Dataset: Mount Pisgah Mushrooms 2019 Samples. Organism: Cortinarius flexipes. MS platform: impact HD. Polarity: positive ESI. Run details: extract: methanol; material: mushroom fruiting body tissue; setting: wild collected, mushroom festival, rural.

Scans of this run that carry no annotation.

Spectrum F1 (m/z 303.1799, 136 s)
177.0669 (100)
303.1799 (47)
159.0550 (16)
189.0680 (7)
103.0267 (5)
188.0510 (5)
115.0229 (4)
288.1519 (4)
127.0869 (4)
178.0680 (4)

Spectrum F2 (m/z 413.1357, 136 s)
136.0382 (100)
162.0198 (62)
281.0863 (20)
110.0433 (18)
178.0513 (12)
298.0890 (10)
156.0540 (9)
86.0672 (8)
411.1655 (7)
163.0224 (7)

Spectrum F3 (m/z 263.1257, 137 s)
120.0553 (100)
116.0452 (24)
103.0262 (10)
84.9990 (7)
121.0591 (4)
91.0250 (2)
175.0182 (2)
105.0088 (2)
128.0447 (2)
148.0365 (2)

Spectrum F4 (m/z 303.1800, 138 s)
177.0667 (100)
303.1798 (41)
159.0553 (18)
151.0192 (10)
127.0864 (7)
139.0267 (7)
131.0278 (5)
178.0701 (5)
158.0949 (4)
103.0265 (4)

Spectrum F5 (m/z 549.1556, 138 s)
549.1555 (100)
387.0966 (28)
388.1028 (7)
178.0522 (3)
150.0397 (3)
175.0153 (3)
86.0677 (2)
371.2105 (2)
185.0236 (2)
547.2180 (2)

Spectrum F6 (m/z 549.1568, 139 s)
549.1568 (100)
387.0985 (25)
388.0985 (5)
162.0495 (5)
178.0485 (5)
86.0661 (3)
309.0829 (3)
547.2372 (3)
129.0782 (3)
365.1127 (2)

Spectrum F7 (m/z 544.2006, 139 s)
137.0358 (100)
162.0466 (76)
297.0640 (49)
299.0810 (46)
193.0302 (41)
149.0376 (37)
329.0925 (36)
317.0925 (35)
161.0379 (23)
147.0211 (17)

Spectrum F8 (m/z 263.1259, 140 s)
120.0554 (100)
116.0448 (29)
103.0266 (12)
70.0330 (7)
121.0594 (7)
122.0456 (3)
148.0388 (3)
263.1259 (2)
110.0445 (2)
119.0627 (2)

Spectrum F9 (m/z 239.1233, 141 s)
205.0434 (100)
187.0311 (59)
159.0336 (44)
175.1024 (43)
221.1119 (25)
177.0465 (18)
133.0527 (14)
119.0347 (13)
223.0542 (12)
206.0473 (11)

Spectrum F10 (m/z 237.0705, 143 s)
205.0429 (100)
187.0309 (51)
159.0337 (39)
223.0545 (18)
176.0255 (12)
177.0456 (10)
175.1029 (8)
206.0457 (8)
158.0131 (8)
188.0345 (4)

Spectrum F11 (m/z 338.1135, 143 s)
130.0408 (100)
172.0555 (34)
176.0501 (27)
144.0580 (13)
131.0432 (9)
218.0637 (6)
338.1133 (6)
177.0829 (6)
195.0946 (5)
234.1338 (5)

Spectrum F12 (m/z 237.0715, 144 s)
205.0432 (100)
187.0310 (52)
159.0339 (44)
223.0548 (17)
176.0252 (12)
177.0458 (11)
175.1027 (10)
158.0133 (9)
206.0461 (8)
221.1124 (5)

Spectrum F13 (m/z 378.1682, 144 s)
178.0515 (100)
376.1888 (44)
160.0390 (23)
162.0540 (22)
216.0703 (19)
378.1656 (17)
144.0424 (15)
166.0289 (12)
158.0573 (11)
362.1728 (10)

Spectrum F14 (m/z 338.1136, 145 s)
130.0409 (100)
176.0507 (28)
172.0554 (28)
144.0582 (14)
131.0446 (9)
338.1109 (7)
177.0802 (5)
195.0948 (5)
218.0645 (4)
188.0511 (4)

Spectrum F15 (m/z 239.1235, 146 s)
175.1029 (100)
221.1117 (52)
133.0522 (35)
205.0427 (35)
119.0347 (35)
159.0341 (20)
150.0325 (16)
187.0314 (15)
176.1081 (13)
106.0385 (12)

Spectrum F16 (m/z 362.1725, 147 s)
178.0514 (100)
360.0987 (61)
362.1718 (60)
344.1596 (58)
143.0098 (41)
160.0391 (41)
186.0573 (28)
144.0420 (25)
122.0352 (21)
138.0318 (21)

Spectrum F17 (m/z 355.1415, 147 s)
130.0409 (100)
176.0508 (64)
325.1667 (34)
172.0551 (21)
218.0639 (14)
307.1556 (9)
131.0446 (9)
176.0279 (9)
177.0535 (6)
144.0574 (5)

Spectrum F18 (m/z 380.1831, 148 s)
178.0513 (100)
160.0396 (19)
362.1719 (18)
380.1834 (10)
186.0584 (9)
179.0550 (9)
138.0323 (8)
162.0549 (7)
114.0280 (6)
378.1687 (6)

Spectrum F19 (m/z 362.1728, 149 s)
362.1721 (100)
344.1611 (95)
178.0510 (82)
360.0963 (46)
160.0382 (30)
168.0446 (28)
143.0082 (28)
122.0354 (23)
144.0421 (23)
186.0571 (20)

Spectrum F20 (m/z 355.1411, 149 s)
130.0408 (100)
176.0503 (69)
172.0553 (21)
325.1660 (14)
218.0639 (13)
131.0441 (9)
177.0545 (7)
307.1541 (5)
144.0578 (5)
188.0520 (4)

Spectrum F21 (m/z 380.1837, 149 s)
178.0513 (100)
160.0387 (22)
362.1729 (20)
186.0568 (16)
380.1828 (13)
179.0536 (9)
138.0311 (8)
142.0271 (7)
144.0427 (6)
122.0363 (6)

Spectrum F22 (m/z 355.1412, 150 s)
130.0409 (100)
176.0505 (66)
172.0556 (25)
325.1657 (19)
218.0631 (12)
131.0438 (8)
307.1526 (6)
177.0548 (6)
188.0517 (5)
144.0574 (5)

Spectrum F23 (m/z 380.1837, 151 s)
178.0511 (100)
362.1719 (20)
200.0350 (18)
160.0389 (17)
186.0568 (15)
380.1838 (12)
138.0312 (8)
179.0541 (7)
207.0811 (7)
142.0276 (6)

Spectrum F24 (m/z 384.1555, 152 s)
384.1551 (100)
200.0349 (61)
207.0818 (23)
352.0976 (10)
191.0986 (6)
209.1121 (5)
368.1995 (5)
178.0506 (4)
367.1233 (4)
201.0378 (4)

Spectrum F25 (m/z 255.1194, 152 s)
191.0992 (100)
237.1080 (50)
135.0318 (41)
123.0303 (17)
149.0483 (16)
193.1141 (14)
255.1197 (12)
192.1035 (10)
125.0455 (7)
162.0585 (7)

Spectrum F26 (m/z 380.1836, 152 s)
178.0513 (100)
160.0390 (20)
200.0349 (20)
362.1732 (20)
186.0563 (12)
380.1818 (11)
144.0428 (7)
179.0553 (7)
378.1672 (6)
138.0300 (6)

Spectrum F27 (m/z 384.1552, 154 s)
384.1553 (100)
200.0354 (57)
207.0814 (22)
352.0949 (11)
178.0516 (7)
367.1226 (6)
368.2011 (6)
191.0988 (5)
209.1114 (4)
366.1449 (3)

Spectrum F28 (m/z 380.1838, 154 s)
178.0512 (100)
362.1721 (20)
160.0392 (19)
200.0342 (12)
380.1844 (11)
186.0568 (11)
179.0553 (10)
344.1623 (7)
138.0320 (7)
207.0816 (6)

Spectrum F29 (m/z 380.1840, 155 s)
178.0512 (100)
362.1723 (22)
160.0392 (19)
200.0350 (13)
380.1832 (13)
186.0571 (12)
179.0554 (8)
207.0819 (7)
138.0315 (7)
344.1628 (7)

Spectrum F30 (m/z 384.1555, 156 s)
384.1551 (100)
200.0348 (65)
207.0815 (26)
368.1990 (10)
352.0983 (10)
178.0647 (7)
208.0421 (6)
201.0383 (5)
224.0762 (5)
367.1194 (4)

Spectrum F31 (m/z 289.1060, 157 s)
225.0860 (100)
271.0940 (44)
134.0238 (32)
227.1013 (19)
226.0894 (14)
289.1062 (11)
272.1148 (10)
135.0302 (8)
243.0983 (6)
198.0734 (6)

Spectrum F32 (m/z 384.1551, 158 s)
384.1552 (100)
200.0348 (58)
368.1990 (31)
207.0816 (28)
352.0970 (16)
308.1769 (11)
178.0517 (9)
350.1870 (9)
367.1212 (8)
208.0425 (7)

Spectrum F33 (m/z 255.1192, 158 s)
191.0994 (100)
135.0315 (69)
149.0485 (29)
255.1193 (20)
123.0302 (10)
192.1020 (8)
209.1115 (8)
131.0357 (5)
136.0343 (5)
173.0860 (4)

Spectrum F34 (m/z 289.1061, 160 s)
225.0860 (100)
147.0577 (37)
189.0714 (27)
134.0239 (22)
161.0751 (17)
289.1057 (16)
119.0602 (16)
272.1151 (16)
91.0254 (16)
171.0598 (15)

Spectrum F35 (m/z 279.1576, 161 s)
120.0550 (100)
86.0674 (69)
165.0699 (21)
145.0518 (18)
259.1301 (18)
277.1414 (15)
183.0811 (13)
91.0258 (13)
132.0567 (12)
166.0653 (12)

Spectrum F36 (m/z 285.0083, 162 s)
108.0176 (100)
155.9894 (92)
92.0209 (68)
225.0861 (55)
283.1017 (19)
129.9919 (14)
134.0233 (10)
103.0266 (6)
120.0559 (6)
224.0804 (6)

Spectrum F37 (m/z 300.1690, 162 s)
268.1408 (100)
212.0748 (57)
250.1294 (46)
240.1444 (36)
194.0624 (35)
222.1329 (25)
148.0526 (22)
204.1204 (22)
220.1168 (19)
174.1080 (15)

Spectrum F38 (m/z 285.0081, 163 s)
108.0179 (100)
155.9896 (85)
92.0208 (77)
129.9921 (11)
105.0431 (7)
225.0866 (7)
110.0328 (7)
224.0768 (6)
121.0585 (6)
135.0211 (6)

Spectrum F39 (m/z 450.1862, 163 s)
145.0382 (100)
130.0253 (48)
177.0122 (40)
99.0279 (39)
199.0530 (36)
153.0440 (21)
181.0412 (17)
215.0909 (15)
195.0259 (12)
256.0779 (12)

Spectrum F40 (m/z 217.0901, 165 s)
155.0483 (100)
111.0175 (63)
173.0604 (35)
83.0192 (31)
113.0337 (23)
127.0510 (17)
101.0317 (16)
99.0171 (8)
217.0900 (7)
156.0515 (6)

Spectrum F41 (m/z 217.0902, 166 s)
155.0486 (100)
111.0179 (73)
173.0600 (38)
83.0198 (32)
113.0334 (25)
101.0318 (21)
127.0508 (18)
217.0900 (6)
129.0319 (6)
119.0592 (6)

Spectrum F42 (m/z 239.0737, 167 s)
195.0731 (100)
239.0735 (90)
120.0561 (36)
223.0711 (27)
221.1477 (17)
193.1145 (13)
105.0433 (11)
137.0372 (11)
93.0421 (10)
133.0741 (9)

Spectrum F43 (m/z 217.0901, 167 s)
155.0483 (100)
111.0174 (68)
173.0603 (46)
83.0195 (42)
101.0323 (20)
113.0332 (16)
127.0503 (15)
99.0159 (9)
217.0908 (8)
137.0357 (5)

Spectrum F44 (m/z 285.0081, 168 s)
108.0176 (100)
155.9895 (95)
92.0209 (73)
129.9923 (12)
110.0332 (6)
109.0207 (5)
156.9926 (4)
242.0542 (4)
265.0822 (4)
93.0240 (4)

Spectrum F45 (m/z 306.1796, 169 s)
178.0513 (100)
306.1798 (94)
162.0548 (75)
144.0426 (74)
241.0820 (41)
160.0386 (36)
126.0303 (23)
140.0475 (22)
116.0446 (18)
304.1635 (18)

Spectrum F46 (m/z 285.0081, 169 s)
108.0178 (100)
155.9898 (84)
92.0210 (70)
129.9925 (11)
110.0336 (5)
109.0207 (5)
93.0242 (4)
156.9909 (4)
65.0070 (3)
157.9855 (3)

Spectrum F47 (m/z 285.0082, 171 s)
108.0177 (100)
155.9891 (70)
92.0206 (63)
241.0816 (18)
137.0830 (15)
129.9925 (10)
109.0229 (9)
110.0351 (8)
252.1582 (7)
109.0757 (6)

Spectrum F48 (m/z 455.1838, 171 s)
239.0735 (100)
453.1664 (33)
291.1072 (18)
453.2305 (13)
162.0555 (13)
110.0460 (11)
120.0570 (11)
86.0667 (11)
70.0326 (11)
184.0528 (11)

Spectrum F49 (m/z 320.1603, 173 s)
162.0558 (100)
144.0426 (70)
178.0510 (70)
204.0689 (54)
142.0275 (53)
160.0382 (37)
149.0375 (32)
151.0187 (31)
126.0301 (28)
222.0793 (27)

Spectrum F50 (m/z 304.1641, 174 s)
144.0422 (100)
158.0229 (89)
304.1637 (60)
178.0521 (55)
112.0126 (55)
190.0518 (54)
116.0093 (45)
149.0847 (43)
162.0554 (40)
160.0391 (40)

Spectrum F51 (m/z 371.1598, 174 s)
371.1595 (100)
356.1880 (31)
369.1823 (24)
183.0930 (17)
128.0561 (17)
353.1927 (15)
144.0577 (14)
154.1015 (13)
193.0798 (12)
310.1801 (10)

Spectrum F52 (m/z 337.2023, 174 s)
337.2022 (100)
161.0860 (72)
136.0509 (53)
320.1849 (33)
91.0259 (22)
182.0629 (22)
175.1016 (20)
178.0524 (20)
218.0399 (18)
335.1783 (17)

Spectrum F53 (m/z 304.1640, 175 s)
178.0513 (100)
144.0422 (33)
160.0389 (24)
162.0551 (22)
112.0128 (18)
188.0732 (15)
170.0608 (14)
304.1643 (12)
158.0231 (10)
99.0533 (10)

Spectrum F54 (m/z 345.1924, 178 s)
141.1042 (100)
109.0748 (22)
205.0639 (12)
345.1926 (9)
142.1074 (9)
313.1660 (8)
312.1810 (4)
67.0223 (3)
99.0524 (3)
86.0672 (2)

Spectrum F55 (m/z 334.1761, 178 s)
136.0509 (100)
178.0515 (81)
91.0263 (59)
182.0615 (45)
231.1332 (34)
332.1821 (34)
316.1797 (30)
139.0872 (28)
245.0795 (26)
120.0545 (26)

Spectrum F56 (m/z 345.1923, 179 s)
141.1042 (100)
330.0983 (54)
312.0867 (18)
109.0746 (18)
331.1024 (15)
172.1126 (12)
147.0222 (12)
142.1073 (10)
343.2016 (9)
137.0377 (9)

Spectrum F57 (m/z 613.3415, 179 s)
613.3405 (100)
86.0666 (77)
199.1621 (75)
189.1053 (44)
227.1601 (29)
178.0501 (22)
611.2883 (19)
211.1256 (16)
311.1720 (16)
414.2103 (16)

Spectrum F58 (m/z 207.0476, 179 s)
192.0227 (100)
164.0256 (52)
207.0470 (38)
136.0276 (12)
193.0266 (8)
150.0077 (6)
135.0204 (6)
175.0192 (6)
165.0278 (4)
105.0426 (4)

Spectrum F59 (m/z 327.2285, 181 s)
70.0338 (100)
112.0609 (31)
325.1900 (18)
144.0571 (17)
267.1190 (15)
309.1104 (13)
325.1519 (13)
200.0356 (10)
327.2262 (9)
105.0426 (7)

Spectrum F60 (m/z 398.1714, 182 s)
398.1715 (100)
221.0982 (15)
200.0357 (10)
338.1509 (4)
396.2379 (3)
222.1039 (3)
320.1373 (2)
252.1461 (2)
280.1393 (2)
86.0678 (2)

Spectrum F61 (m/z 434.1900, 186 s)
159.0623 (100)
287.1300 (24)
162.0007 (24)
179.0285 (24)
202.1082 (16)
127.0871 (16)
160.0655 (11)
359.1545 (9)
233.0434 (8)
75.9911 (7)

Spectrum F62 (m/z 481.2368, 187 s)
463.2253 (100)
481.2371 (63)
464.2299 (25)
321.1202 (8)
301.1670 (4)
137.0361 (4)
311.0707 (4)
465.2323 (4)
324.1406 (4)
317.0541 (4)

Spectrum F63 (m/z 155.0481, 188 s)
137.0362 (100)
109.0383 (41)
79.0240 (29)
91.0266 (22)
94.0131 (22)
81.0403 (17)
155.0479 (11)
128.0396 (8)
95.0181 (7)
127.0290 (7)

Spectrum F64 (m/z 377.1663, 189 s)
159.0623 (100)
122.0018 (18)
194.0650 (18)
137.0360 (15)
127.0874 (13)
84.0150 (11)
160.0649 (10)
188.0193 (8)
195.0727 (6)
347.1167 (6)

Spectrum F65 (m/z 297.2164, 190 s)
236.1489 (100)
237.1507 (31)
179.0149 (19)
105.0430 (16)
80.0201 (14)
218.1387 (14)
131.0612 (13)
109.0378 (13)
133.0780 (12)
145.0791 (12)

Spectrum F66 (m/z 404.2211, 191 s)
178.0511 (100)
404.2212 (37)
386.2100 (35)
160.0390 (24)
182.0621 (15)
387.2122 (9)
122.0353 (8)
164.0495 (7)
179.0538 (7)
209.1363 (6)

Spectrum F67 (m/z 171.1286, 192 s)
72.0131 (100)
171.1287 (29)
89.0418 (27)
83.0558 (26)
128.0390 (4)
73.0166 (4)
143.0604 (3)
141.0475 (3)
81.0394 (2)
123.0561 (2)

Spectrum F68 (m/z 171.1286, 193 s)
72.0131 (100)
171.1291 (19)
83.0557 (18)
89.0421 (18)
73.0172 (3)
128.0401 (2)
109.0742 (2)
81.0407 (2)
90.0470 (2)
105.0411 (1)

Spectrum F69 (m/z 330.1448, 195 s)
296.0889 (100)
237.0857 (92)
136.0166 (90)
178.0311 (89)
252.0580 (83)
105.0421 (71)
160.0187 (70)
155.0118 (64)
139.0168 (62)
184.0408 (61)

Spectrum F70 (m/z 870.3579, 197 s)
754.3683 (100)
755.3718 (43)
656.3877 (38)
870.3569 (19)
772.3771 (18)
674.3973 (15)
756.3683 (12)
657.3932 (12)
481.2373 (11)
867.4103 (10)

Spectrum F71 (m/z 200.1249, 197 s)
184.0926 (100)
200.1250 (68)
95.0572 (58)
185.0995 (55)
91.0255 (18)
157.0693 (14)
93.0414 (13)
119.0622 (12)
109.0755 (11)
137.0721 (11)

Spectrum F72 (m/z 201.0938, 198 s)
95.0573 (100)
91.0256 (23)
93.0410 (22)
109.0746 (20)
184.0924 (17)
119.0601 (16)
137.0731 (11)
185.0993 (11)
67.0220 (9)
81.0385 (9)

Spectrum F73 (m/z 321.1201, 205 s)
321.1198 (100)
306.1955 (23)
259.0718 (20)
140.0112 (18)
133.0773 (16)
288.1852 (14)
241.0617 (14)
145.0794 (13)
319.2244 (13)
213.0486 (12)

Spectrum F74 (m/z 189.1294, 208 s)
107.0588 (100)
97.0365 (84)
93.0416 (75)
91.0263 (67)
79.0238 (66)
69.0386 (63)
135.0924 (55)
83.0557 (46)
81.0393 (45)
95.0588 (38)

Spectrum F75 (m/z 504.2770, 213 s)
178.0506 (100)
504.2780 (45)
162.0547 (38)
144.0420 (29)
388.1901 (27)
486.2660 (23)
160.0394 (17)
316.1639 (15)
501.2568 (14)
502.2596 (14)

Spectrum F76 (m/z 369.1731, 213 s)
159.0628 (100)
336.1384 (85)
142.0082 (75)
367.1999 (57)
351.1602 (56)
369.1711 (49)
337.1439 (31)
147.0201 (29)
107.0585 (26)
105.0426 (25)

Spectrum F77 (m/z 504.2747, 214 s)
178.0515 (100)
235.1544 (30)
163.0910 (29)
162.0543 (25)
217.1422 (20)
388.1887 (19)
144.0414 (18)
161.0749 (16)
160.0389 (15)
504.2782 (14)

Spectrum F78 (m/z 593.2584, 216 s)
457.1949 (100)
475.2054 (100)
429.2002 (84)
411.1882 (78)
485.1935 (78)
405.0905 (78)
503.2026 (72)
217.0683 (70)
439.1832 (69)
447.2109 (59)

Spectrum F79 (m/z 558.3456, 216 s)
215.1115 (100)
137.0363 (45)
555.2757 (18)
236.1326 (17)
259.1404 (16)
147.0572 (13)
556.3079 (13)
203.0861 (12)
291.1378 (11)
217.0687 (11)

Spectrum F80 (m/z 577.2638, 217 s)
147.0582 (100)
413.2061 (95)
495.3519 (92)
459.2117 (89)
515.2355 (75)
431.2162 (73)
197.0781 (71)
441.2032 (68)
185.0763 (59)
171.0602 (58)

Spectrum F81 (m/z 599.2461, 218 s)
599.2449 (100)
215.1107 (42)
581.2368 (14)
184.0531 (9)
303.1680 (8)
259.1404 (7)
287.0424 (5)
216.1138 (5)
597.3256 (5)
597.2924 (5)

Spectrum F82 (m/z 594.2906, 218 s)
287.0435 (100)
184.0543 (43)
591.3127 (41)
147.0222 (39)
592.3104 (31)
415.2200 (30)
147.0571 (30)
459.2100 (29)
479.2347 (28)
431.2160 (27)

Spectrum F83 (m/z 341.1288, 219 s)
265.0727 (100)
309.1013 (85)
266.0787 (27)
310.1042 (16)
250.0476 (9)
222.0516 (8)
237.0757 (6)
281.1063 (6)
341.1267 (5)
252.0615 (5)

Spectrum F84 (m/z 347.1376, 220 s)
347.1375 (100)
301.0605 (13)
133.0776 (8)
157.0809 (8)
161.0858 (8)
95.0592 (8)
121.0745 (7)
93.0416 (7)
147.0943 (7)
257.1749 (6)

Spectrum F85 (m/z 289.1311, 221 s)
287.0423 (100)
152.9961 (12)
135.0566 (6)
164.9968 (6)
121.0023 (5)
272.1860 (5)
213.0364 (4)
107.0579 (4)
93.0415 (4)
144.0587 (4)

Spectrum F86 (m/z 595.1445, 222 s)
287.0428 (100)
147.0213 (64)
288.0458 (17)
148.0251 (7)
119.0237 (4)
165.0328 (4)
289.0484 (3)
97.0009 (2)
593.3258 (2)
184.0542 (2)

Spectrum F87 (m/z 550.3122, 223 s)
184.0539 (100)
104.0801 (16)
465.2779 (15)
550.3130 (14)
532.3006 (9)
185.0575 (5)
466.2799 (5)
86.0677 (4)
449.2812 (3)
124.9756 (3)

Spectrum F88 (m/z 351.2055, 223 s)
337.1455 (100)
351.2034 (42)
349.1879 (21)
249.0877 (12)
184.0949 (10)
222.0639 (8)
171.0964 (8)
207.0746 (7)
173.1118 (7)
257.1770 (7)

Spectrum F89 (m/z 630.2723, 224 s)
617.2701 (100)
470.1989 (77)
159.0711 (66)
304.1187 (58)
353.2205 (53)
301.0596 (45)
618.2745 (40)
627.3300 (35)
628.3546 (32)
178.0521 (32)

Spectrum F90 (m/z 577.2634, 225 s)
287.0427 (100)
131.0250 (77)
288.0463 (14)
477.2211 (11)
103.0267 (9)
459.2118 (8)
227.0920 (7)
199.0937 (7)
441.2005 (7)
173.0762 (6)

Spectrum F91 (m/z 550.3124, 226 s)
184.0542 (100)
104.0799 (30)
550.3130 (17)
465.2779 (13)
532.3016 (13)
463.2627 (9)
185.0575 (5)
533.3009 (5)
86.0668 (4)
124.9746 (4)

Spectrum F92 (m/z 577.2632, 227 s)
131.0249 (100)
287.0428 (91)
477.2234 (21)
459.2120 (19)
217.0691 (17)
441.2011 (16)
449.2266 (13)
275.0783 (12)
288.0460 (12)
431.2167 (12)

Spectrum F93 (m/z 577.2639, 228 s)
131.0249 (100)
287.0427 (88)
288.0464 (13)
477.2230 (13)
459.2125 (11)
217.0696 (11)
103.0268 (11)
441.1996 (11)
275.0783 (9)
171.0594 (9)

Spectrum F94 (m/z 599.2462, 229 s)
599.2453 (100)
151.0533 (47)
325.1327 (45)
163.0549 (41)
137.0363 (34)
187.0560 (20)
537.2458 (20)
353.2202 (18)
581.2375 (17)
323.1166 (15)

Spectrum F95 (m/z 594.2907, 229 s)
353.2224 (100)
261.0962 (52)
151.0529 (51)
163.0539 (44)
477.2251 (44)
137.0361 (43)
325.1335 (37)
187.0564 (32)
505.2196 (29)
175.0562 (26)

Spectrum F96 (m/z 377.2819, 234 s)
375.2076 (100)
357.1941 (46)
95.0585 (23)
375.1700 (23)
305.2364 (14)
105.0424 (13)
163.0545 (13)
93.0407 (12)
259.1535 (12)
109.0741 (12)

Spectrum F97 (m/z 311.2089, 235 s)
193.0310 (100)
142.1359 (83)
163.0177 (41)
131.0619 (19)
165.0324 (15)
297.1710 (15)
145.0788 (13)
119.0601 (13)
93.0421 (13)
133.0775 (11)

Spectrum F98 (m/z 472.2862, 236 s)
178.0511 (100)
472.2863 (24)
160.0390 (20)
454.2765 (14)
179.0551 (8)
277.2017 (7)
296.1371 (7)
455.2774 (5)
144.0418 (5)
162.0552 (4)

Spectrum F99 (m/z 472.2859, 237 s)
178.0512 (100)
472.2850 (22)
160.0389 (21)
454.2763 (16)
296.1386 (8)
179.0550 (7)
144.0419 (6)
95.0569 (6)
277.2032 (5)
455.2803 (4)

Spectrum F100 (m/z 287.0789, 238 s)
167.0131 (100)
147.0215 (38)
287.0785 (13)
119.0239 (13)
168.0164 (7)
285.0638 (6)
148.0256 (3)
91.0254 (2)
123.0186 (2)
107.0229 (2)
